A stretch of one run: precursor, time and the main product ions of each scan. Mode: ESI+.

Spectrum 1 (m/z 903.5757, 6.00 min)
strong (>30%): 903.5678
medium (5-30%): 226.9510 540.0453 816.3570
weak (<5%): 256.9585 288.9204 411.2119 445.0475 581.7766 656.6242 760.8182 766.3557 771.4765 823.3541

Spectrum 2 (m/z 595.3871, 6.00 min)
strong (>30%): 595.3824
medium (5-30%): 120.9893 216.0991 243.1166 260.1147 304.8945 331.1680 367.9023 448.7032 469.2467 555.1937 576.8145 592.4036 593.3707

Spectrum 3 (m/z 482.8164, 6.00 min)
strong (>30%): 137.8531 258.1305 288.9305 292.1291 319.1794 357.1420 377.2322 411.2281 411.7246 422.2191 438.8435 457.1649 474.2649 481.1762

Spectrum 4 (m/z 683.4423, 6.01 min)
strong (>30%): 683.4333
weak (<5%): 156.0776 217.1152 288.9295 294.9314 522.5648 562.4755 569.8479 596.8481 605.8271 679.4827 680.4792 681.4057 681.8654

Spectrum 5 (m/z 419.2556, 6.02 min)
strong (>30%): 419.2495
medium (5-30%): 416.2411 417.2545
weak (<5%): 156.0826 165.0971 177.1110 199.1279 206.9222 209.1236 265.1635 275.1622 348.8789 374.6660 394.2322

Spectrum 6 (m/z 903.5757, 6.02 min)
strong (>30%): 903.5637
medium (5-30%): 831.8377 899.6006 899.6498 900.9836
weak (<5%): 288.9233 553.3615 570.2945 724.5878 731.8051 822.7420 823.9875 847.9105 887.9794

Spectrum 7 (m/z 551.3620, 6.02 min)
strong (>30%): 551.3539
medium (5-30%): 135.0497 156.0726 187.0916 216.0960 303.1455 320.9201 330.8854 449.8797 504.5627 515.1445 515.2845 527.7590 549.3989

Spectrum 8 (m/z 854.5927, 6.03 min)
strong (>30%): 127.1509 177.1586 208.0631 289.2721 291.2332 498.6528 610.2041 651.2206 693.7786 716.0797 741.2236 800.9643 802.9480 837.5525

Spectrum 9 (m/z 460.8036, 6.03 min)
strong (>30%): 165.0895 177.1110 215.0967 232.1209 247.2115 271.1431 287.1538 312.3862 389.2176 441.9962 451.0370 452.2968 453.7967 458.7224

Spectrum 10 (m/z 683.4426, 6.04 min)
strong (>30%): 683.4331
weak (<5%): 158.9848 191.1032 199.0941 200.1371 201.1124 214.1200 226.9592 405.2248 497.9285 612.2652 676.0473 679.4841 681.4130

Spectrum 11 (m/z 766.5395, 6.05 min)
strong (>30%): 133.0038 133.0844 227.1182 245.1819 247.2079 287.1470 300.9181 347.1451 461.1385 672.4077 685.3738 712.8453 713.4086 745.1130

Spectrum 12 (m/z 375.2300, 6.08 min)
strong (>30%): 375.2256
medium (5-30%): 121.0615 147.0796 171.0591 174.0732 227.2022 265.0047 297.1192 303.1420 320.3108 324.9431 372.2169 372.7185 373.2180

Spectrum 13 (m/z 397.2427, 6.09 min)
strong (>30%): 397.2370
medium (5-30%): 394.2296 394.7312
weak (<5%): 165.0946 177.1163 191.9571 192.1143 215.0892 218.1016 263.1301 264.1341 329.9450 355.2077 395.2324

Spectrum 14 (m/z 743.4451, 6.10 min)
strong (>30%): 743.4363
medium (5-30%): 121.0593 128.9682 133.0868 228.9544 247.1991 263.1615 450.7835 472.9221 479.1962 538.3400 681.0170 686.2930 740.4492

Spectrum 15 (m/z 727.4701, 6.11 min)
strong (>30%): 727.4615
weak (<5%): 315.1782

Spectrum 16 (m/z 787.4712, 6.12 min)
strong (>30%): 128.9525 135.0544 226.9379 233.0649 416.2432 515.1312 546.8068 639.8288 694.6808 709.7996 711.7997 730.3096 743.4328 744.4524

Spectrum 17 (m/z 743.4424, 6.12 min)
strong (>30%): 743.4324
medium (5-30%): 135.0081 257.2999 277.0869 325.2376 404.8767 425.3298 472.9050 519.0681 573.1069 664.2543 699.3356 739.4726 740.4528

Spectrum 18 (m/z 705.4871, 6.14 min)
strong (>30%): 133.0867 147.0807 177.1134 247.2044 265.1667 291.2312 323.1840 335.2529 579.3328 639.4009
medium (5-30%): 121.0666 131.0709 135.0786 297.1722

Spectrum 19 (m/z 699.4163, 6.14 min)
strong (>30%): 699.4077
medium (5-30%): 134.9849 177.1215 185.0828 251.0749 269.9516 278.0978 359.1376 407.1580 560.8671 575.9827 600.3632 622.7637 655.3915

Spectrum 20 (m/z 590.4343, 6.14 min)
strong (>30%): 573.4056 574.3958 590.4278
medium (5-30%): 141.0536 147.0868 163.1142 165.0905 209.1005 226.9623 228.9633 291.2350 379.2845 401.9905 509.2684

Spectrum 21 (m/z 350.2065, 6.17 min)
strong (>30%): 350.2032
medium (5-30%): 109.0398 176.0691 237.1167 253.1478 260.0940 277.0993 307.1466
weak (<5%): 170.0586 170.0897 227.0943 285.2182 306.1813 334.9557

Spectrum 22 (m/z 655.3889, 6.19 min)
strong (>30%): 655.3802
medium (5-30%): 335.2619 369.1477 502.2903 611.3415 652.4070
weak (<5%): 233.0649 267.1278 342.2060 485.8670 536.1862 544.8609 584.2703 606.7928

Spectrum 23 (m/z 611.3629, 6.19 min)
strong (>30%): 611.3551
medium (5-30%): 137.1251 225.9084 326.8906 329.9053 423.0592 433.0183 474.9195 502.7944 507.1992 526.3750 567.3222 593.1982 594.0224

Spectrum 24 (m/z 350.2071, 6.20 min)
strong (>30%): 350.2022
medium (5-30%): 146.0558 147.0484 153.0668 174.0733 196.0844 218.0959 229.9975 272.3045 281.0962 284.9730 292.1393 310.0062 328.1799

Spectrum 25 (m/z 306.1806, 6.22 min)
strong (>30%): 107.0458 146.0485 154.0851 160.0630 166.0701 170.9576 194.0802 207.0476 209.0602 220.9384 228.1480 233.0692 251.0875 285.1541

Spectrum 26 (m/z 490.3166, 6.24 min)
strong (>30%): 490.3095
medium (5-30%): 249.0769 365.1424 378.2146 379.8650 383.1554 412.1528 415.0951 442.2100 444.1916 456.7693 487.3201 487.8310 488.3232

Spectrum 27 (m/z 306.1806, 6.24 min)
strong (>30%): 306.1765
medium (5-30%): 130.0463 132.0647 138.0425 175.0646 233.0758 251.0795 277.0961 284.1640
weak (<5%): 109.0399 160.0582 161.0631 236.8810 299.1915

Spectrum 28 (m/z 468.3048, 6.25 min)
strong (>30%): 133.0923 156.9765 285.8875 302.8547 371.1655 373.7001 389.8904 397.7390 453.0682 457.3119 457.7396 457.8205 464.6628 465.8137

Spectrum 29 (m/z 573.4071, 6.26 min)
strong (>30%): 133.0864 221.1383 247.2065 291.2321 447.2591 573.4025
medium (5-30%): 121.0653 165.0883 175.0928 177.1111 178.1120 265.1654 292.2331 335.2563

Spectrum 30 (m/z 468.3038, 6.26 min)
strong (>30%): 468.2987
medium (5-30%): 144.0737
weak (<5%): 134.0871 156.1399 166.0934 198.9932 202.1186 221.1327 277.1035 316.2284 321.2948 422.9693 465.8078 466.3058

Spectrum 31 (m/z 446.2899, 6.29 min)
strong (>30%): 446.2841
weak (<5%): 199.1233 232.1396 243.1549 333.1826 351.1915 362.1836 382.3120 414.1018 419.1643 437.2312 443.2775 443.7784 444.2731

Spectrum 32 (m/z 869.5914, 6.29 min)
strong (>30%): 869.5793
medium (5-30%): 133.9833 495.8658 571.8207 593.3575 608.7840 792.3702 792.7960 812.6815 851.4717
weak (<5%): 292.9899 345.1717 597.2369 692.6779

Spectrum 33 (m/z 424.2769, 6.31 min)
strong (>30%): 424.2709
medium (5-30%): 177.1127 357.1421 385.1794 421.2689 422.2901
weak (<5%): 166.0883 199.1364 296.9137 329.1827 329.6922 402.1506 413.2714 422.2533

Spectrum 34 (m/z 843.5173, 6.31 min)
strong (>30%): 843.5052
medium (5-30%): 177.1084 261.9492 478.8176 492.8798 551.3555 583.1022 608.6669 627.4263 742.7637 771.4995 772.5302 781.0351 841.5162

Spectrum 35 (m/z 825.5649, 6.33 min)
strong (>30%): 825.5538
medium (5-30%): 821.6286
weak (<5%): 242.9532 278.2244 288.9212 301.1811 313.1749 328.1080 411.3171 419.1922 742.8020 756.0945 822.5189 823.6001

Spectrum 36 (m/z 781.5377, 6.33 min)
strong (>30%): 781.5273
weak (<5%): 158.9500 327.8773 357.2814 371.1541 460.7847 586.7939 631.1856 639.8494 682.1867 682.3894 683.4347 778.5685 779.5790

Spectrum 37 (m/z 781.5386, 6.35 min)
strong (>30%): 781.5278
weak (<5%): 220.9380 278.2274 463.1966 645.7466 665.3983 679.7867 689.9053 733.1569 761.5645 777.5820 778.5685 779.2440 779.5757

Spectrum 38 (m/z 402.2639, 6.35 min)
strong (>30%): 402.2581
weak (<5%): 152.0663 168.0998 177.1131 210.1177 218.0575 221.1397 249.9097 283.2186 378.6672 381.2002 399.2516 400.2487 400.7508

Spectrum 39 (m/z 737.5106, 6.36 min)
strong (>30%): 737.5000
weak (<5%): 135.0566 136.9713 188.1192 226.9583 293.1161 311.0335 420.1905 515.8132 666.8312 685.6467 699.3248 725.5577 735.1357

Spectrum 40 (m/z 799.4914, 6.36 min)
strong (>30%): 799.4814
medium (5-30%): 214.1318 226.9504 304.8908 345.9784 353.2227 433.9959 515.8674 537.2646 572.8636 662.1990 688.7662 727.4576 797.4995

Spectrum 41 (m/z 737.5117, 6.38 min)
strong (>30%): 737.5016
weak (<5%): 341.1976 402.7649 551.8127 638.4094 650.4728 657.7560 658.2511 662.7825 667.2985 708.9878 722.0505 733.5555 734.5521

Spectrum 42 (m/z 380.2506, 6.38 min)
strong (>30%): 380.2461
medium (5-30%): 166.0855 360.1943 377.7433
weak (<5%): 205.0884 221.1418 233.0646 266.2111 269.2131 313.2096 327.2069 335.1486 341.2160 377.2346

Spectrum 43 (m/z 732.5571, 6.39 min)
strong (>30%): 728.4625 729.4672 732.5472
medium (5-30%): 333.0498 483.9033 581.7759 588.7087 597.1444 637.0776 709.2051 715.5276 716.5336 725.6215 730.4678

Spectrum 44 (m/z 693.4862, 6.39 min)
strong (>30%): 225.1073 226.9562 227.2501 264.1339 292.8911 367.2419 385.1772 424.8969 586.3784 602.1393 633.2059 660.4381 674.5095 691.9710

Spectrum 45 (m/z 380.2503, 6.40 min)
strong (>30%): 380.2466
medium (5-30%): 161.0666 210.1146 226.9528 289.1500 299.8902 305.6937 333.2531 350.1510 355.1961 360.0847 377.2318 377.7412 378.2482

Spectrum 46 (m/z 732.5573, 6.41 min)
strong (>30%): 728.4626 729.4631 730.4667
medium (5-30%): 267.0558 277.2090 303.2388 419.1816 441.1888 508.8491 547.3527 593.4979 697.3836 715.5271 728.7123

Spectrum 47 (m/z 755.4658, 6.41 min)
strong (>30%): 226.9502 683.4277 684.4327 752.5130 753.4657
medium (5-30%): 170.9939 257.2421 281.0991 569.1398 573.3777 669.8710 686.9963 689.3402 751.3072

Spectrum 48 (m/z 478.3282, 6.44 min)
strong (>30%): 286.1460 318.8126 321.1513 379.1469 380.2288 392.8341 393.1773 399.1781 401.9541 405.1562 412.1437 415.9946 434.2609 439.1593

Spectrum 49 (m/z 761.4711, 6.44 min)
strong (>30%): 693.4746 694.4756
medium (5-30%): 133.0899 288.9265 403.1599 424.8939 551.1252 580.8444 616.7288 628.8561 694.5848 755.1187 758.4435 759.5548

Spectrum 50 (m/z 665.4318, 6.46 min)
strong (>30%): 161.0159 175.0983 196.9711 213.1105 273.2175 288.9129 291.2256 303.1518 414.9845 492.2910 494.7755 582.2455 661.4825 662.4503

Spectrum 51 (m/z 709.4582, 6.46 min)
strong (>30%): 639.4047 640.4124 706.4663 709.4496
medium (5-30%): 148.0802 158.9645 268.0418 298.0009 385.9229 496.8360 665.4121 674.7773 689.5067 706.4211

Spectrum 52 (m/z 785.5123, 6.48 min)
strong (>30%): 307.2646 339.1454 385.1766 419.2356 423.7419 447.8930 453.8763 649.4692 654.8287 705.9010 727.3583 781.5220 782.5333 783.5253

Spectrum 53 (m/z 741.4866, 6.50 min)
strong (>30%): 737.5037 738.4981 739.5044
medium (5-30%): 150.9980 155.0696 229.1075 284.1734 385.1816 424.8447 462.8574 605.4273 620.3566 650.2538 691.0021

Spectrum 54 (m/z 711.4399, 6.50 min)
strong (>30%): 127.1125 158.9656 227.9614 233.1919 279.1438 321.9899 403.8594 489.0908 576.8131 617.8165 629.8695 666.4343 671.4371 709.4632

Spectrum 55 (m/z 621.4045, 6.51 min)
strong (>30%): 621.3991
medium (5-30%): 135.0448 209.1175 221.1387 350.8884 418.8813 466.7272 467.7682 510.9651 537.2747 552.3487 554.8079 618.4380 619.4106

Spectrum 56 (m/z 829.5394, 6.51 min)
strong (>30%): 829.5301
medium (5-30%): 196.9236 226.9471 242.9339 288.9197 336.9356 371.1607 402.7644 485.1730 509.3740 693.4650 752.6489 825.5649 827.5085

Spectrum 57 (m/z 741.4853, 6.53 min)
strong (>30%): 741.4756
medium (5-30%): 737.5027 738.5113 739.5134
weak (<5%): 128.9567 226.9569 227.9494 301.1664 301.9508 539.9609 729.3350 737.5699 738.6025 739.4139

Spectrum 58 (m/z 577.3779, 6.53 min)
strong (>30%): 577.3697
medium (5-30%): 163.1288 165.0918 191.1085 205.1509 225.0682 248.2134 261.1826 392.8696 489.3198 539.2351 574.3915 574.8601 575.4070

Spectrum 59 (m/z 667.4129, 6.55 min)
strong (>30%): 667.4043
medium (5-30%): 329.1613 621.3864 652.1175
weak (<5%): 158.9632 197.0745 205.1195 214.1168 355.2145 370.2679 426.7541 441.1299 622.8323 665.4188

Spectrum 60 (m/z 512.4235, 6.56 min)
strong (>30%): 301.2734 495.3871 496.3904
medium (5-30%): 133.0860 169.1942 175.0641 213.2216 257.2472 270.3077 327.2034 368.0160 389.3316 407.3297 509.3333

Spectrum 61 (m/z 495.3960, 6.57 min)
strong (>30%): 133.0857 177.1116 257.2482 327.2018 495.3901
medium (5-30%): 117.0935 169.1938 213.2212 221.1376 265.1622 301.2789 301.3283 328.2065 452.3722

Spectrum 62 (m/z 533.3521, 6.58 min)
strong (>30%): 533.3458
medium (5-30%): 135.0955 137.1619 237.1620 301.0762 305.1679 361.1950 391.1041 405.8249 428.8651 460.2191 471.7789 487.2041 531.3790

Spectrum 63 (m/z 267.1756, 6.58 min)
strong (>30%): 100.9799 154.8267 161.0666 171.0352 182.0679 183.0831 185.1199 203.1858 207.0563 211.8369 227.1476 251.0743 251.2099 252.2076

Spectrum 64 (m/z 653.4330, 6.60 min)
strong (>30%): 653.4232
medium (5-30%): 649.4501 650.4500 651.4505
weak (<5%): 74.0791 139.0725 199.0975 332.8817 344.6753 385.1827 569.9122 638.8951 639.3579 649.2521

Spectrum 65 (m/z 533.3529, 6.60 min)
strong (>30%): 533.3457
medium (5-30%): 133.0791 168.9180 221.1294 222.1426 235.1343 358.1641 359.6683 420.1848 435.2263 449.2155 466.2578 489.4948 490.1245

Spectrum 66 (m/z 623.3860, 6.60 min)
strong (>30%): 148.9797 158.9642 226.9465 270.3170 272.1161 274.0959 306.1279 408.8689 507.2821 533.3490 546.1366 602.4108 620.4442 621.3958

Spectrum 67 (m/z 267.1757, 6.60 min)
strong (>30%): 83.0899 99.0415 149.1157 163.1412 168.1481 189.9242 223.9585 226.9675 233.0665 243.0543 245.0439 250.2392 265.0945 265.1754

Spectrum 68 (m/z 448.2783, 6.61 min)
strong (>30%): 127.1549 133.0852 155.1015 161.1217 169.1961 177.1128 214.1280 257.2451 265.1754 283.1767 301.2771 319.2776 424.1754 436.7596

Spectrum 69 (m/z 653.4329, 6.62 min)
strong (>30%): 649.4508 650.4490 651.4617
medium (5-30%): 171.0636 227.1204 230.9330 264.8968 269.9702 271.1541 274.1387 327.2417 350.2430 447.8865 456.8395

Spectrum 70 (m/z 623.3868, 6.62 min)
strong (>30%): 123.9374 133.0860 184.0682 189.0339 235.1373 272.1259 301.1656 418.2168 443.8414 495.3723 551.2640 552.3112 565.2991 621.3962

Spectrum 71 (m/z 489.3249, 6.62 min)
strong (>30%): 163.0674 219.1276 232.1776 279.1531 288.9215 291.0370 372.1496 381.1947 386.9980 401.1649 410.1494 437.1755 449.1607 471.8518

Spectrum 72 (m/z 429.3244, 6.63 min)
strong (>30%): 429.3184
medium (5-30%): 150.9023 156.0248 168.1378 211.1710 289.7822 327.3641 351.2008 371.1560 380.9189 405.2273 426.2545 426.7582 427.2543

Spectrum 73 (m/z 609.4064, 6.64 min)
strong (>30%): 606.4242 607.4258
medium (5-30%): 115.9551 171.0647 199.0976 200.1063 229.9600 243.1164 314.1844 469.2292 489.4722 511.2757 605.4290 607.3749

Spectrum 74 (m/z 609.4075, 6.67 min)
strong (>30%): 606.4257
medium (5-30%): 155.1137 347.1621 376.1949 487.1021 545.8198 569.5791 577.3420 590.7885 596.4807 605.4233 607.3045 607.4287 607.8954

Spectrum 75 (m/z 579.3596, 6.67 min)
strong (>30%): 169.0471 235.1264 236.9317 241.1004 257.1070 288.9154 310.9091 424.8925 425.2126 446.8184 499.0460 548.8040 576.8860 577.3626

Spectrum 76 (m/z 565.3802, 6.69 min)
strong (>30%): 565.3718
medium (5-30%): 561.3948 562.3987 563.4024
weak (<5%): 158.9617 171.0636 186.0824 226.9514 270.3136 342.9852 384.8673 482.5456 561.4588 562.5031

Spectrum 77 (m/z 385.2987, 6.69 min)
strong (>30%): 105.0515 133.1021 224.9901 234.9390 258.9164 267.0908 301.2382 314.7282 316.8783 343.1327 358.8648 377.2188 382.7271 383.1710

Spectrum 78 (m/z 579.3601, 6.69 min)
strong (>30%): 577.3701
medium (5-30%): 153.0537 158.9643 184.0925 233.0657 234.2014 235.1342 258.9100 300.9550 325.1751 396.8943 515.1605 559.7110 562.5224

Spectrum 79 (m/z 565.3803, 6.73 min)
strong (>30%): 562.3976 563.3997
medium (5-30%): 158.9634 199.0915 230.1355 274.1389 297.1972 352.2610 362.9297 376.9525 425.4185 426.2212 561.3921 563.3506

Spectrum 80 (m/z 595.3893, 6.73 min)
strong (>30%): 171.0664 186.0853 215.0954 232.9273 241.0822 284.1595 374.8382 379.2354 380.1389 463.1223 468.8958 487.8279 506.3193 579.1517

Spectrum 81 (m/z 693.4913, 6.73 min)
strong (>30%): 163.1082 167.1022 215.0289 219.9681 226.9537 242.9252 288.9181 327.2312 493.8945 597.3260 629.7537 651.0905 658.3923 690.8273

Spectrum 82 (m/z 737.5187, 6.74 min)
strong (>30%): 107.0825 119.9971 206.1551 226.9541 288.9260 371.1640 384.9262 480.7903 508.3632 521.1765 605.4432 638.4026 675.8521 720.5254

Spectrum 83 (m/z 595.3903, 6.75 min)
strong (>30%): 595.3831
medium (5-30%): 103.0379 226.9486 270.3138 324.8201 348.2573 403.7148 500.5015 546.1508 548.1617 549.0054 563.3801 575.3173
weak (<5%): 562.7474

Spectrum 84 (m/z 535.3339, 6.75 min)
strong (>30%): 533.3383
medium (5-30%): 186.9196 213.0724 265.1723 290.2263 301.1382 344.8898 346.8401 402.9195 414.8420 423.2036 481.2092 489.3189 523.0407

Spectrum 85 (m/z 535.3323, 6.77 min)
strong (>30%): 156.1392 169.1949 197.0908 198.0783 244.1134 285.1297 288.9191 337.0848 348.1198 408.0204 463.1349 467.2509 515.7886 533.3497

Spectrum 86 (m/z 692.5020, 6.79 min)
strong (>30%): 209.1200 226.9454 242.9179 261.2173 312.8142 364.2570 373.1716 424.8947 427.9174 501.0179 534.7977 597.3254 635.2888 688.7062

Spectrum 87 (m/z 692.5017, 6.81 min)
strong (>30%): 127.9640 158.9667 204.2137 226.9524 265.1592 297.2381 319.2917 325.2181 418.8681 502.7652 530.8288 587.6829 617.4442 634.2056

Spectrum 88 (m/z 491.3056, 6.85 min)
strong (>30%): 177.0893 177.1110 188.0887 288.9237 319.8614 327.2062 398.9670 419.8182 425.1930 441.2632 441.8905 466.2024 488.3718 489.3201

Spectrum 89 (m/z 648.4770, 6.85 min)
strong (>30%): 133.0907 147.0793 184.2089 198.8606 211.0383 227.9521 261.2242 334.9184 366.9132 391.2032 424.8361 449.3384 454.1177 648.4744

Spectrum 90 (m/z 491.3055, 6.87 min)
strong (>30%): 491.2986
medium (5-30%): 220.9327 288.9195 319.2920 489.7637
weak (<5%): 177.1395 188.9903 216.9240 257.2464 280.8516 393.3346 408.8893 437.1135 451.5175

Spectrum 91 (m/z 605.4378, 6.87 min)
strong (>30%): 139.0773 148.0849 149.0964 166.0928 243.1166 288.9193 330.3308 365.2568 405.1596 509.2712 563.4370 583.2489 587.4099 598.2619

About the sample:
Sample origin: Cyanobacteria
Acquired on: maXis
Preparation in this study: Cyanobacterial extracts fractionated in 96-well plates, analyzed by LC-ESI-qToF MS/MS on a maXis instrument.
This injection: method: LC-ESI-qToF MS/MS, maXis
Project: Cyanobacteria
